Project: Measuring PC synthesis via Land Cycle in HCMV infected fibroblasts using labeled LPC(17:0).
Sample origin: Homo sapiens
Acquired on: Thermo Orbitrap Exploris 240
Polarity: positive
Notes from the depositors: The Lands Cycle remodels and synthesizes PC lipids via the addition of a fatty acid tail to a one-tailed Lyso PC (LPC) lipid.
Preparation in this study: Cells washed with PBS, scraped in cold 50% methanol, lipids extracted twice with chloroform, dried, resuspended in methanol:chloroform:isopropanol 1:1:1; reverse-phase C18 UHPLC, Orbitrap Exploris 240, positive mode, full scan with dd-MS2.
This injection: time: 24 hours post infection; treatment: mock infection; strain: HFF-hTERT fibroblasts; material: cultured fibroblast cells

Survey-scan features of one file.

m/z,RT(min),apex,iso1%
843.817,12.37,1.6e5,77
484.384,12.37,1.5e5,-
1974.785,12.37,1.4e5,188
1034.911,12.37,1.4e5,-
682.650,12.37,1.4e5,-
1064.870,12.37,1.2e5,-
820.775,12.37,9.9e4,-
750.712,12.37,8.0e4,-
1340.162,12.37,7.8e4,-
503.414,12.37,7.7e4,-
731.548,12.37,6.9e4,-
908.861,12.38,3.9e5,60
689.563,12.38,3.7e5,49
1494.343,12.38,1.1e5,-
928.914,12.38,7.5e4,-
843.741,12.39,4.7e5,73
790.743,12.40,9.5e4,70
1558.372,12.40,8.5e4,91
1011.914,12.41,2.4e5,-
931.772,12.41,1.4e5,68
706.650,12.41,9.9e4,-
1003.942,12.41,8.3e4,-
707.653,12.41,8.3e4,-
914.817,12.43,6.3e5,63
999.914,12.43,2.4e5,-
944.864,12.44,8.1e5,67
1010.910,12.44,3.5e5,-
923.746,12.44,3.0e5,64
991.942,12.44,2.0e5,50
744.666,12.44,1.6e5,68
919.773,12.44,1.5e5,71
975.760,12.44,1.0e5,64
603.534,12.44,9.5e4,-
911.879,12.44,9.0e4,60
892.869,12.44,8.0e4,74
565.567,12.44,7.5e4,-
976.832,12.44,7.0e4,-
953.926,12.45,6.6e5,65
828.760,12.45,1.0e5,79
808.775,12.45,1.0e5,38
877.727,12.45,6.8e4,-
907.850,12.46,5.2e5,-
940.914,12.46,9.6e4,-
749.621,12.46,8.0e4,-
957.787,12.46,6.7e4,57
906.849,12.47,4.2e5,-
885.731,12.47,1.6e5,77
694.650,12.48,8.8e5,56
937.744,12.48,7.5e4,67
383.367,12.48,6.3e4,-
699.605,12.49,7.3e5,47
952.833,12.49,2.2e5,88
1022.910,12.49,6.6e4,-
778.743,12.50,8.4e5,65
764.728,12.50,1.4e5,66
1036.925,12.50,1.2e5,104
736.697,12.50,9.5e4,74
715.579,12.50,6.4e4,-
656.634,12.52,8.9e4,-
661.590,12.53,4.1e5,51
940.832,12.53,2.6e5,74
740.728,12.53,2.1e5,52
901.726,12.56,6.6e4,76
839.747,12.56,6.5e4,-
928.833,12.57,8.6e5,76
1012.926,12.57,6.9e5,77
932.864,12.57,6.1e5,78
998.911,12.57,4.1e5,-
941.926,12.57,3.1e5,65
834.791,12.57,2.0e5,52
1024.926,12.57,1.9e5,68
918.884,12.57,1.8e5,66
1052.864,12.57,1.7e5,46
911.747,12.57,1.7e5,47
966.929,12.57,1.3e5,-
978.848,12.57,1.3e5,56
771.684,12.57,1.2e5,-
968.770,12.57,1.1e5,66
854.775,12.57,1.0e5,-
1317.115,12.57,9.9e4,72
855.778,12.57,9.6e4,-
880.867,12.57,8.8e4,-
927.911,12.57,8.2e4,-
1795.487,12.57,7.1e4,124
963.760,12.57,6.9e4,-
840.751,12.57,6.7e4,-
775.636,12.57,6.3e4,-
945.788,12.57,6.3e4,-
857.832,12.58,3.6e5,66
770.681,12.58,1.4e5,-
862.786,12.58,1.1e5,57
565.519,12.58,7.3e4,-
894.849,12.59,4.7e5,-
873.732,12.59,1.7e5,62
689.717,12.59,7.8e4,-
687.605,12.60,4.4e5,49
766.744,12.60,3.0e5,48
682.650,12.60,1.8e5,58
925.745,12.60,7.5e4,61
933.788,12.61,1.7e5,72
409.383,12.61,1.2e5,-
725.621,12.64,3.0e5,59
720.666,12.65,4.9e5,55
804.759,12.65,4.4e5,63
921.788,12.66,2.7e5,66
790.744,12.66,7.1e4,69
944.901,12.66,6.4e4,-
883.848,12.67,7.9e5,68
1000.926,12.67,7.8e5,71
920.864,12.67,6.7e5,86
967.942,12.67,6.4e5,63
899.747,12.67,2.6e5,51
888.804,12.67,1.9e5,74
822.791,12.67,1.5e5,79
953.926,12.67,1.5e5,50
906.883,12.67,1.5e5,73
827.747,12.67,1.2e5,-
966.848,12.67,1.2e5,70
951.760,12.67,9.6e4,57
1319.128,12.67,8.1e4,60
1005.958,12.67,7.7e4,66
860.807,12.67,7.2e4,49
1038.942,12.70,1.4e5,101
954.848,12.71,2.6e5,67
959.804,12.71,7.8e4,64
397.383,12.73,8.0e4,-
925.762,12.76,1.2e5,63
754.744,12.77,4.9e5,52
946.879,12.77,4.2e5,76
993.957,12.77,2.3e5,58
932.901,12.77,1.4e5,-
933.904,12.77,1.3e5,-
746.682,12.77,1.1e5,-
894.883,12.77,1.0e5,61
675.605,12.78,8.4e5,50
670.649,12.78,1.9e5,-
848.807,12.78,1.9e5,62
740.728,12.78,8.5e4,-
815.746,12.78,6.8e4,67
691.579,12.78,6.3e4,-
369.352,12.79,7.4e5,34
909.865,12.79,4.4e5,46
871.847,12.79,2.4e5,61
810.791,12.79,1.0e5,67
830.775,12.79,9.7e4,-
853.763,12.79,8.0e4,-
936.895,12.80,8.5e5,63
908.864,12.80,3.9e5,-
887.747,12.80,1.6e5,55
955.942,12.80,1.6e5,60
932.856,12.81,2.6e5,-
1026.942,12.81,1.4e5,77
579.534,12.81,8.8e4,-
942.848,12.82,2.5e5,65
701.621,12.83,8.1e5,51
696.666,12.83,6.8e5,59
738.713,12.83,8.4e4,62
930.848,12.84,8.1e5,79
780.759,12.84,7.6e5,51
1014.942,12.84,6.2e5,67
766.744,12.84,1.5e5,48
717.595,12.84,8.7e4,-
836.807,12.85,2.5e5,67
841.762,12.85,1.6e5,63
935.804,12.86,2.5e5,59
920.900,12.87,2.5e5,65
981.958,12.87,1.0e5,64
897.788,12.88,3.0e5,-
897.864,12.88,1.5e5,84
976.926,12.89,9.0e5,74
772.697,12.89,1.1e5,64
856.790,12.89,1.1e5,73
906.884,12.89,7.8e4,68
862.822,12.92,1.8e5,57
968.863,12.92,1.1e5,62
1003.946,12.94,3.1e5,38
946.917,12.94,1.7e5,-
1007.973,12.94,9.8e4,55
867.779,12.94,9.6e4,61
1052.958,12.94,6.5e4,77
806.775,12.95,1.9e5,65
924.807,12.95,1.2e5,-
918.849,12.96,5.7e5,73
722.682,12.96,2.0e5,64
727.636,12.96,1.8e5,57
1002.942,12.98,4.5e5,-
1040.958,12.98,1.9e5,73
923.805,12.98,1.6e5,-
947.920,12.98,1.3e5,-
1345.146,12.98,1.2e5,83
961.820,12.98,8.4e4,55
956.864,12.99,3.3e5,72
908.900,12.99,2.1e5,57
824.807,12.99,1.5e5,56
829.762,12.99,1.2e5,59
885.788,13.00,5.4e5,68
922.879,13.00,2.0e5,84
901.762,13.00,7.4e4,47
950.911,13.01,4.7e5,61
818.869,13.03,1.0e5,68
